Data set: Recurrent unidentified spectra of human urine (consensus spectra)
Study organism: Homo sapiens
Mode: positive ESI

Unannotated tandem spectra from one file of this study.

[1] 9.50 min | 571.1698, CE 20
(64.0958,4)
(79.9316,3)
(241.0753,4)
(267.7346,3)
(321.6967,3)
(351.1484,17)
(383.1015,8)
(395.1067,4)
(395.1379,100)
(399.0966,14)
(417.1067,27)
(490.0177,3)
(565.6985,4)
(571.1701,20)

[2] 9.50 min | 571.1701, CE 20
(163.0492,6)
(178.2286,7)
(229.0372,5)
(251.7494,5)
(319.0773,6)
(351.1492,6)
(383.1013,36)
(395.1379,100)
(399.0962,17)
(417.1075,19)
(428.4721,6)
(433.7922,5)
(558.0966,5)
(571.1703,22)

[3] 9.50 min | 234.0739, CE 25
(84.9599,15)
(137.0597,21)
(188.0709,14)
(190.0864,12)
(192.9950,14)
(210.9510,14)
(210.9692,100)
(210.9898,9)
(211.0044,21)
(211.0277,13)
(211.0643,15)
(216.0648,13)
(228.9801,15)
(234.0759,84)

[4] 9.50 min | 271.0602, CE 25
(84.0809,6)
(141.9824,5)
(149.0939,6)
(167.0380,12)
(183.9929,5)
(185.0486,100)
(186.0082,10)
(203.0592,47)
(207.0992,8)
(211.0279,15)
(227.0705,10)
(229.0385,40)
(229.9981,10)
(248.0092,17)

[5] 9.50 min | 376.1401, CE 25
(200.0719,5)
(200.1076,100)
(288.0220,2)
(315.9630,1)
(333.9737,8)
(351.9836,2)
(376.1402,23)

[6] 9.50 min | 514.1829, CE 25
(142.8991,1)
(162.0550,2)
(178.2272,1)
(197.1576,1)
(210.9068,1)
(223.9553,1)
(231.7319,1)
(296.9648,1)
(338.1508,25)
(344.9941,2)
(380.1612,6)
(384.1268,1)
(496.1729,2)
(514.1829,100)

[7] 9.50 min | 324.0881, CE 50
(56.9648,8)
(84.9598,6)
(101.9028,4)
(125.8381,4)
(135.0803,4)
(178.2263,16)
(180.9946,13)
(196.9902,6)
(197.0938,100)
(203.0018,6)
(221.0122,22)
(300.8766,4)
(308.1199,4)
(317.1345,4)

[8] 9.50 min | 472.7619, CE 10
(110.1460,4)
(117.0849,5)
(133.0608,9)
(156.8210,4)
(227.9467,3)
(236.8537,5)
(346.7052,6)
(404.6642,4)
(413.0730,8)
(431.0674,5)
(432.0067,5)
(437.0499,5)
(450.0211,10)
(472.7614,100)

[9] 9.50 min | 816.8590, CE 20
(167.0343,8)
(179.0344,4)
(186.0765,5)
(197.0449,4)
(204.0870,5)
(215.0551,4)
(231.2192,3)
(256.0811,3)
(274.0928,100)
(275.0964,12)
(292.1031,23)
(444.7392,3)
(582.1804,3)
(722.4862,3)

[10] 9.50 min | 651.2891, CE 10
(61.0857,2)
(178.2280,5)
(191.0790,3)
(256.0813,3)
(274.0923,100)
(275.0956,10)
(292.1027,33)
(500.2389,3)
(504.3067,3)
(554.2567,13)
(554.5923,8)
(554.9256,7)
(604.3096,5)
(651.2892,12)

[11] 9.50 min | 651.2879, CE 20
(121.0283,5)
(167.0343,11)
(197.0444,12)
(232.0822,6)
(256.0815,9)
(274.0925,100)
(275.0965,11)
(292.1026,21)
(356.7386,5)
(390.9881,6)
(429.0916,9)
(526.8691,5)
(604.3087,14)
(604.8115,8)

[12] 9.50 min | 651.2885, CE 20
(114.9878,4)
(121.0284,8)
(167.0337,11)
(197.0445,8)
(215.0548,5)
(256.0815,6)
(274.0923,100)
(275.0956,8)
(292.1027,22)
(369.1335,4)
(502.7678,9)
(520.8333,4)
(604.3080,17)
(604.8109,6)

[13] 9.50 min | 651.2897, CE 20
(114.8721,5)
(144.9571,5)
(167.0341,15)
(196.0615,5)
(197.0447,11)
(256.0818,8)
(274.0927,100)
(275.0960,13)
(292.1038,27)
(355.0705,5)
(374.1426,5)
(429.0920,6)
(604.3060,22)
(604.8085,10)

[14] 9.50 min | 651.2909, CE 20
(121.0285,7)
(167.0339,14)
(179.0335,8)
(197.0447,10)
(215.0544,8)
(256.0817,7)
(274.0922,100)
(275.0960,14)
(292.1028,18)
(296.2061,5)
(382.3649,5)
(402.2316,5)
(604.3066,20)
(605.3090,7)

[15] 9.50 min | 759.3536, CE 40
(76.9934,4)
(140.0936,4)
(178.2276,16)
(184.0372,6)
(218.1544,7)
(236.1650,100)
(352.1622,5)
(365.1634,6)
(383.8697,5)
(408.9367,6)
(473.5797,6)
(597.5505,5)
(625.3284,5)
(679.8102,5)

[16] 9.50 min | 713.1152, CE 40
(218.0129,35)
(236.0235,100)
(246.0079,38)
(254.0341,15)
(260.0235,37)
(264.0182,15)
(278.0343,15)
(288.0185,70)
(296.0241,12)
(306.0291,67)
(316.0127,10)
(334.0243,21)
(361.0503,48)
(379.0608,42)

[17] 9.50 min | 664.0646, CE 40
(236.0232,37)
(246.0078,18)
(247.0287,16)
(260.0233,17)
(265.0388,100)
(283.0492,56)
(288.0184,54)
(306.0291,55)
(316.0133,13)
(334.0240,26)
(344.9957,38)
(363.0060,22)
(408.0758,49)
(426.0881,21)

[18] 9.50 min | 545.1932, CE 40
(114.0662,100)
(130.0498,1)
(163.0863,2)
(181.0971,36)
(270.1236,7)
(271.1316,18)
(272.1395,2)
(432.1345,3)

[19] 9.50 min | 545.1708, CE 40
(84.9087,5)
(94.0719,5)
(105.0338,29)
(107.0495,6)
(134.0602,7)
(160.0431,32)
(162.0553,10)
(189.0696,100)
(211.0540,25)
(243.0427,5)
(305.0961,11)
(323.1061,26)
(332.1069,6)
(420.9029,6)

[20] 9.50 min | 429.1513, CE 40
(61.0399,27)
(70.0652,4)
(91.0576,5)
(107.0493,6)
(133.0651,100)
(147.0804,4)
(175.0755,4)
(193.0862,24)
(235.1527,5)
(236.0233,5)
(252.1595,6)
(252.9797,4)
(253.1638,12)
(285.0077,4)

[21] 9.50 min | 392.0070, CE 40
(149.0237,6)
(215.1255,3)
(215.9748,3)
(216.0654,6)
(216.1023,4)
(216.1386,3)
(217.9904,7)
(228.9976,3)
(233.9852,100)
(249.9803,5)
(251.9957,28)
(271.0083,3)
(275.9958,26)
(287.9955,13)

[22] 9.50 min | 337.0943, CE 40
(86.0965,2)
(93.0697,3)
(121.0648,3)
(130.0558,7)
(130.0973,3)
(138.0545,5)
(159.0439,4)
(161.0444,2)
(161.0589,3)
(162.0547,5)
(176.0547,2)
(177.0546,5)
(237.0668,100)
(263.0458,19)

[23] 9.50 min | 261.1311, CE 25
(261.1311,100)

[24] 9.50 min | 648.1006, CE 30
(113.0236,4)
(159.0294,5)
(162.0553,100)
(173.8915,4)
(184.0373,99)
(338.0884,35)
(346.8388,4)
(349.7881,4)
(360.0705,19)
(392.1007,8)
(410.1093,9)
(413.9822,4)
(544.6071,4)
(551.4924,4)

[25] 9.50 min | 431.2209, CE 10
(255.0857,1)
(431.2209,100)

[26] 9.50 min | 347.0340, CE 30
(135.0078,8)
(199.0282,54)
(201.0199,51)
(217.0388,26)
(226.0155,9)
(241.0498,34)
(243.0656,7)
(262.9901,100)
(275.0716,8)
(281.0008,34)
(286.0065,9)
(293.0817,6)
(305.0117,15)
(323.0224,7)

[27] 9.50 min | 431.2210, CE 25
(60.0801,11)
(85.0278,26)
(93.0693,3)
(107.0849,6)
(121.1006,8)
(122.0265,6)
(130.0857,26)
(144.1013,17)
(149.0955,7)
(167.1061,7)
(251.1274,61)
(252.1308,6)
(296.1853,11)
(431.2209,100)

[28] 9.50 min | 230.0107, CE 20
(150.0543,100)
(151.0581,2)
(230.0110,26)

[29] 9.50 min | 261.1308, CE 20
(261.1310,100)

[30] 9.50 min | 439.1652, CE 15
(263.0898,2)
(263.1255,2)
(315.1488,100)
(324.1457,2)
(439.1606,3)
(439.1696,2)

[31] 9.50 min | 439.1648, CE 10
(315.1485,100)
(439.1642,41)

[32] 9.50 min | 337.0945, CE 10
(161.0575,1)
(237.0670,3)
(263.0463,2)
(337.0941,100)

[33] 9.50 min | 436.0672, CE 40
(218.0128,40)
(227.9972,9)
(236.0234,100)
(236.9832,21)
(246.0078,40)
(254.0340,15)
(254.9938,15)
(260.0233,22)
(260.1283,7)
(264.0182,14)
(278.0335,12)
(278.9938,10)
(288.0185,28)
(306.0290,23)

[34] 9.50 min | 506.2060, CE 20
(122.0272,11)
(123.1169,2)
(191.1432,34)
(209.1538,100)
(330.1003,2)
(330.1363,2)
(330.1724,13)
(506.2073,5)

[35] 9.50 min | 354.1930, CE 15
(114.0662,1)
(137.0598,2)
(176.0818,1)
(178.0865,3)
(178.1224,1)
(179.0706,3)
(308.8999,1)
(331.9163,1)
(354.1928,100)

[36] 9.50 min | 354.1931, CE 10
(137.0597,1)
(178.0860,2)
(178.2261,1)
(179.0706,3)
(331.9159,2)
(354.1926,100)

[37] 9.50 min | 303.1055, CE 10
(285.0992,1)
(303.1053,100)

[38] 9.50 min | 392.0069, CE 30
(149.0237,17)
(216.0647,9)
(216.1018,10)
(216.1386,7)
(217.9900,11)
(233.9852,92)
(251.9957,29)
(271.0084,9)
(272.0008,16)
(275.9957,100)
(287.9957,40)
(289.0192,7)
(303.9905,14)
(315.9905,11)

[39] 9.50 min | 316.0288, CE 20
(85.0285,4)
(187.1118,8)
(188.1152,5)
(223.9040,5)
(230.9762,13)
(232.9282,7)
(233.8885,15)
(248.9866,100)
(251.8990,52)
(266.9974,18)
(269.1903,4)
(269.9099,29)
(270.1936,5)
(316.0299,65)

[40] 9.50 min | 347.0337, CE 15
(220.0054,2)
(223.0393,6)
(226.0148,12)
(241.0498,2)
(244.9792,6)
(262.0162,11)
(262.9899,7)
(280.0272,12)
(287.0012,72)
(305.0116,100)
(305.9718,14)
(323.0218,17)
(323.9823,6)
(347.0337,6)

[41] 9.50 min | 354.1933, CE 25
(84.0810,1)
(114.0663,1)
(137.0602,5)
(146.0601,1)
(148.0507,1)
(176.0822,44)
(178.0867,7)
(178.1230,1)
(179.0706,5)
(182.1179,2)
(308.9008,3)
(354.1929,100)

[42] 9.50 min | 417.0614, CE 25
(236.0234,17)
(246.0077,5)
(254.0342,23)
(264.0184,18)
(278.0340,38)
(288.0183,14)
(290.0340,5)
(306.0290,100)
(314.0342,16)
(318.0285,8)
(324.0396,20)
(329.0455,6)
(334.0241,52)
(352.0348,8)

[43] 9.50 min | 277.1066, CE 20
(145.0171,3)
(163.0280,17)
(189.0437,28)
(207.0542,34)
(221.1175,4)
(231.1743,6)
(233.0697,93)
(235.1694,35)
(251.0802,23)
(254.0420,8)
(259.1150,9)
(259.1322,4)
(272.0526,3)
(277.1051,100)

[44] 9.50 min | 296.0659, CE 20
(167.0075,4)
(208.0140,19)
(218.9042,3)
(244.8858,4)
(252.0404,31)
(255.0166,20)
(255.0532,8)
(257.9600,3)
(272.8811,5)
(273.0266,5)
(273.0636,3)
(278.0397,3)
(294.0505,4)
(296.0659,100)

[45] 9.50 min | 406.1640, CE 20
(210.0870,5)
(406.1640,100)

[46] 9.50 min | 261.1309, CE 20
(172.0430,1)
(261.1311,100)

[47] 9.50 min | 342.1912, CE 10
(167.0691,1)
(167.1060,1)
(213.0355,2)
(278.9578,3)
(278.9951,2)
(296.9687,1)
(297.0062,2)
(301.1411,1)
(301.9737,8)
(302.0101,1)
(318.9440,1)
(319.9502,1)
(320.0216,1)
(342.1910,100)

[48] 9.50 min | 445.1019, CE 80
(56.9649,100)
(84.9597,16)
(112.9911,42)
(116.9858,9)
(131.0017,79)
(149.0122,47)
(165.0225,40)
(179.0375,11)
(183.0329,96)
(197.0485,24)
(201.0435,28)
(205.0535,17)
(223.0640,25)
(241.0742,17)

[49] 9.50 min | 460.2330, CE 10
(401.0334,1)
(460.2330,100)

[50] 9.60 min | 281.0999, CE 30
(75.8757,2)
(84.0808,3)
(84.9597,2)
(95.0854,2)
(105.0335,2)
(124.0228,2)
(136.0620,2)
(165.0017,2)
(193.0333,3)
(217.0865,2)
(243.7681,2)
(255.0902,2)
(263.1394,2)
(281.0997,100)

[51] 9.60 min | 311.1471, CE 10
(56.0564,1)
(93.0313,1)
(125.1268,1)
(139.9042,1)
(190.0860,2)
(253.2617,1)
(267.0311,1)
(283.1705,1)
(288.0685,3)
(293.1521,1)
(311.1463,100)

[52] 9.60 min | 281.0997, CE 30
(58.0651,2)
(84.0805,2)
(84.9598,2)
(109.1011,2)
(150.0548,2)
(151.9679,2)
(165.0657,4)
(166.0692,3)
(167.0945,2)
(178.9800,2)
(193.0330,3)
(255.0901,4)
(270.9187,2)
(281.0996,100)

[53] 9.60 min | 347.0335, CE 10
(128.0343,4)
(171.1016,5)
(226.0150,6)
(262.0163,9)
(280.0272,7)
(287.0010,51)
(287.0393,4)
(303.0429,5)
(305.0115,100)
(305.9719,20)
(323.0219,16)
(323.9820,19)
(329.2083,4)
(347.0335,47)

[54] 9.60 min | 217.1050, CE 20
(217.1050,100)

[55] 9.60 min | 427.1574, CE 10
(177.0530,1)
(249.1082,1)
(250.1114,1)
(251.0896,1)
(251.1243,22)
(252.1279,2)
(269.2096,1)
(279.0964,1)
(367.0040,1)
(367.9823,1)
(386.9700,1)
(387.0597,3)
(405.0697,1)
(427.1567,100)

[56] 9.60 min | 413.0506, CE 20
(187.0028,39)
(205.0134,24)
(214.9977,48)
(233.0083,100)
(237.0069,31)
(237.0187,45)
(255.0297,38)
(265.0021,31)
(275.0189,55)
(292.9972,58)
(311.0077,24)
(353.0188,19)
(371.0585,12)
(371.9915,12)

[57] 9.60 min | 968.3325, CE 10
(178.2281,5)
(236.1649,7)
(304.9963,2)
(316.1218,4)
(331.0476,2)
(338.1038,78)
(339.1068,2)
(551.2789,2)
(573.2615,3)
(653.2181,100)
(654.2178,2)
(681.3547,2)
(687.4313,2)
(755.3248,2)

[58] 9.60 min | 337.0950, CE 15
(61.0399,1)
(86.0966,2)
(131.1295,2)
(161.0576,32)
(199.0216,2)
(219.0623,1)
(224.1435,1)
(237.0673,37)
(247.0115,1)
(254.0624,1)
(263.0465,24)
(267.1532,1)
(276.1585,7)
(337.0941,100)

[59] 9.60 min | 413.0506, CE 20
(187.0030,41)
(205.0135,25)
(214.9979,51)
(233.0086,100)
(237.0074,32)
(237.0191,47)
(255.0303,44)
(265.0024,32)
(275.0193,63)
(292.9977,59)
(311.0083,33)
(353.0487,37)
(371.0591,76)
(372.0410,28)

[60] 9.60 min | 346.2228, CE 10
(187.1077,1)
(215.1027,1)
(225.0170,1)
(287.0013,2)
(305.0116,2)
(305.9719,1)
(323.9826,1)
(346.2227,100)

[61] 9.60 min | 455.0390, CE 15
(135.9102,5)
(178.2251,7)
(195.1580,5)
(278.9934,16)
(279.0072,69)
(279.1225,8)
(290.9947,9)
(297.0157,32)
(306.9893,7)
(314.9948,7)
(334.9831,6)
(355.0009,5)
(376.9964,6)
(395.0054,100)

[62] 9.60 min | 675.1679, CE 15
(104.9969,5)
(111.9878,5)
(162.0553,15)
(186.0768,5)
(204.0872,6)
(291.1668,6)
(338.0880,100)
(344.9380,5)
(408.6635,5)
(515.0333,6)
(527.0061,5)
(561.4982,6)
(600.2076,5)
(671.8996,5)

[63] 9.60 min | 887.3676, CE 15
(119.8786,5)
(232.9863,12)
(258.1860,71)
(263.9087,5)
(274.0927,15)
(278.1684,5)
(315.9748,5)
(372.7038,5)
(434.2180,34)
(471.4764,5)
(537.4997,5)
(596.2712,100)
(754.6315,6)
(777.7464,5)

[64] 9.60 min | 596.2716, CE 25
(101.9748,2)
(135.1538,2)
(149.0057,2)
(175.0082,2)
(195.1701,2)
(257.9676,2)
(258.1858,100)
(307.0295,2)
(313.3564,2)
(339.0587,2)
(365.7833,2)
(434.2179,3)
(570.2301,2)
(596.2714,55)

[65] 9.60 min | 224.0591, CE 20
(134.9841,42)
(137.9645,19)
(152.9946,22)
(155.9750,23)
(156.9829,24)
(159.0461,27)
(168.0333,22)
(168.0513,100)
(177.0567,13)
(177.9568,19)
(177.9900,18)
(182.9621,15)
(196.0005,13)
(200.9730,34)

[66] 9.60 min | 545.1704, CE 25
(105.0330,6)
(160.0422,19)
(162.0545,11)
(177.0541,4)
(189.0687,21)
(255.1014,4)
(259.0750,6)
(322.1432,7)
(323.1056,100)
(324.1088,10)
(344.1275,4)
(367.0957,3)
(378.1114,3)
(510.1327,14)

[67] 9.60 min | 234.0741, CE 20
(84.9598,7)
(192.9401,5)
(192.9948,5)
(195.9090,9)
(206.0008,5)
(210.9507,18)
(210.9915,5)
(211.0043,15)
(211.0643,11)
(216.0637,18)
(228.8999,5)
(228.9618,6)
(229.0388,5)
(234.0746,100)

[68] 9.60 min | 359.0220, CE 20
(74.0965,4)
(165.0906,6)
(175.9674,6)
(183.1012,3)
(229.9781,9)
(247.9889,67)
(255.9939,7)
(262.0041,8)
(284.1031,13)
(287.0358,4)
(315.0310,100)
(315.0692,7)
(317.0003,3)
(333.0826,3)

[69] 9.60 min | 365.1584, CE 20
(87.9480,2)
(99.0495,3)
(131.8219,2)
(189.0532,4)
(189.0890,5)
(191.0713,4)
(199.0214,9)
(206.0247,2)
(213.0070,3)
(253.2886,2)
(322.8688,3)
(365.1578,100)

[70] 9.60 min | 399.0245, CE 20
(194.9968,15)
(213.0074,17)
(223.0269,38)
(223.0602,16)
(223.0950,16)
(232.9974,10)
(237.0076,100)
(241.0379,11)
(255.0180,41)
(265.0024,80)
(283.0131,34)
(292.9975,81)
(311.0080,34)
(353.0194,15)

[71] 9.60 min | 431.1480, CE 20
(52.9236,2)
(86.0965,3)
(94.9620,2)
(100.9011,2)
(178.2267,7)
(232.9855,4)
(298.1399,4)
(301.0828,2)
(311.2697,2)
(352.8950,1)
(370.9889,2)
(431.1466,100)

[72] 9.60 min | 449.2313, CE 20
(167.1061,5)
(178.2282,6)
(190.0026,3)
(198.0322,4)
(211.0961,9)
(222.1049,3)
(232.9852,5)
(245.1107,4)
(273.0735,4)
(387.3025,4)
(397.6794,4)
(404.0956,4)
(409.4574,4)
(449.2310,100)

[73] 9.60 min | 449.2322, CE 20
(101.0184,4)
(182.0962,9)
(211.0968,8)
(273.0741,10)
(273.0875,4)
(273.1210,16)
(273.1590,5)
(292.2015,4)
(328.0589,4)
(342.9863,4)
(357.2129,4)
(381.7158,4)
(396.2704,4)
(449.2310,100)

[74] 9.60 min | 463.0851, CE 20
(68.9636,5)
(114.0662,8)
(125.8671,5)
(151.0748,5)
(156.9318,5)
(157.0163,5)
(224.9688,5)
(315.0463,100)
(330.0231,5)
(333.0559,19)
(439.8432,11)
(445.0725,92)
(448.7836,5)
(463.0832,36)

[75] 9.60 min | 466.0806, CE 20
(178.2242,6)
(188.1584,5)
(215.1272,4)
(235.9999,4)
(240.0325,4)
(251.8200,4)
(308.0045,4)
(318.0447,100)
(336.0554,31)
(342.3296,5)
(382.8948,4)
(440.3439,4)
(448.0717,44)
(466.0817,36)

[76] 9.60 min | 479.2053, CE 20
(52.9857,2)
(100.9317,3)
(103.0379,3)
(115.1063,3)
(143.0429,4)
(223.9658,3)
(234.8049,3)
(245.0734,3)
(257.1017,9)
(293.7910,3)
(352.9117,3)
(374.1303,4)
(479.2060,100)

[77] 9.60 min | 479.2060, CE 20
(65.9408,1)
(68.0859,1)
(70.0649,3)
(137.0590,1)
(178.2279,3)
(197.8978,1)
(239.0913,2)
(257.1019,14)
(302.2881,1)
(303.0341,1)
(322.6867,1)
(419.5040,1)
(479.2056,100)

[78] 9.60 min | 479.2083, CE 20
(80.9738,3)
(81.9771,2)
(126.0534,3)
(129.8582,4)
(173.8742,3)
(189.1325,4)
(200.7608,2)
(227.1413,3)
(257.1018,10)
(303.0695,5)
(403.6523,4)
(465.1240,3)
(479.2061,100)

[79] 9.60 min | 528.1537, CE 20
(94.9572,2)
(123.9665,2)
(155.9894,2)
(175.9244,2)
(182.1177,41)
(184.8019,2)
(195.0106,3)
(200.1278,4)
(276.8174,2)
(305.0889,2)
(312.8409,2)
(352.1214,3)
(446.9969,2)
(528.1533,100)

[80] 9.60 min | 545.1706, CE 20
(160.0421,13)
(162.0544,8)
(177.0540,3)
(189.0688,4)
(255.0630,3)
(322.1434,2)
(323.1056,100)
(324.1085,10)
(344.1279,3)
(367.0953,7)
(378.1119,2)
(457.2126,2)
(510.1325,17)
(511.1355,4)

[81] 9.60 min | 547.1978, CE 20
(65.9520,1)
(74.0566,1)
(110.0216,1)
(231.9505,1)
(232.9857,2)
(244.7233,1)
(261.9590,1)
(300.9102,1)
(351.1600,1)
(389.1296,1)
(391.0509,1)
(499.1404,1)
(523.8613,1)
(547.1980,100)

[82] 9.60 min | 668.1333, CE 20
(54.9971,2)
(85.9641,2)
(175.8326,2)
(178.2272,4)
(236.1643,3)
(316.1215,3)
(338.1043,3)
(354.0690,35)
(372.0797,100)
(414.0903,8)
(442.0843,2)
(470.0814,7)
(492.1010,23)
(530.1027,12)

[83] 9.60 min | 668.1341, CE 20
(236.1645,7)
(253.9404,3)
(316.1228,4)
(338.1028,3)
(354.0690,33)
(372.0796,100)
(412.1437,3)
(414.0894,4)
(442.0858,4)
(446.0777,3)
(470.0806,10)
(492.1017,21)
(509.9416,3)
(530.0997,13)

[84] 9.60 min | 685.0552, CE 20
(108.0038,3)
(153.0292,3)
(212.9694,3)
(236.1641,4)
(237.1679,3)
(290.9802,10)
(314.9802,4)
(315.3758,3)
(332.9904,31)
(334.9699,4)
(352.9800,7)
(370.9910,100)
(429.0889,4)
(485.9689,3)

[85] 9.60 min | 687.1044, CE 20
(236.1651,60)
(238.9996,16)
(316.1223,9)
(334.9868,8)
(355.0300,12)
(372.0417,15)
(372.9883,29)
(373.0403,58)
(390.0536,13)
(391.0508,27)
(431.1156,100)
(482.8447,8)
(511.0723,15)
(607.2004,20)

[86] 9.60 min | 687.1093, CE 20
(236.1649,43)
(238.9989,16)
(316.1230,9)
(334.9869,8)
(355.0299,11)
(372.0424,13)
(372.9875,23)
(373.0399,55)
(390.0535,7)
(391.0509,31)
(430.1169,7)
(431.1152,100)
(511.0719,23)
(607.1984,15)

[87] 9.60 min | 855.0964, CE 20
(232.9860,10)
(338.1037,11)
(353.0190,13)
(356.1327,9)
(365.0004,20)
(371.0280,16)
(377.0231,10)
(383.0108,86)
(391.0192,9)
(401.0211,46)
(403.0011,20)
(421.0118,100)
(439.0237,20)
(541.0352,16)

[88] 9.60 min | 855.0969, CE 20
(178.2287,13)
(292.9964,16)
(330.9975,12)
(338.1042,13)
(353.0177,23)
(359.0111,15)
(365.0005,96)
(383.0110,100)
(384.9905,14)
(391.0194,11)
(401.0215,15)
(403.0006,73)
(421.0114,86)
(541.0334,38)

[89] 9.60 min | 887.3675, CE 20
(105.0657,3)
(232.9861,6)
(258.1858,92)
(274.0926,16)
(292.1032,9)
(342.8228,3)
(411.4581,3)
(415.3611,3)
(434.2178,25)
(587.3892,3)
(596.2711,100)
(640.5818,3)
(714.4706,3)
(777.0201,3)

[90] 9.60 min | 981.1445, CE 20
(121.1322,6)
(232.9853,9)
(275.0074,7)
(292.9972,34)
(311.0081,31)
(330.9981,37)
(338.1035,22)
(349.0080,26)
(353.0179,96)
(371.0287,73)
(391.0187,100)
(409.0309,9)
(824.3743,6)
(837.1598,6)

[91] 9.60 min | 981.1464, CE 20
(199.0213,5)
(275.0075,11)
(292.9970,32)
(303.0015,5)
(311.0074,12)
(330.9984,22)
(338.1035,8)
(349.0081,13)
(353.0185,100)
(371.0287,37)
(391.0188,74)
(409.0290,5)
(673.6788,5)
(681.2952,5)
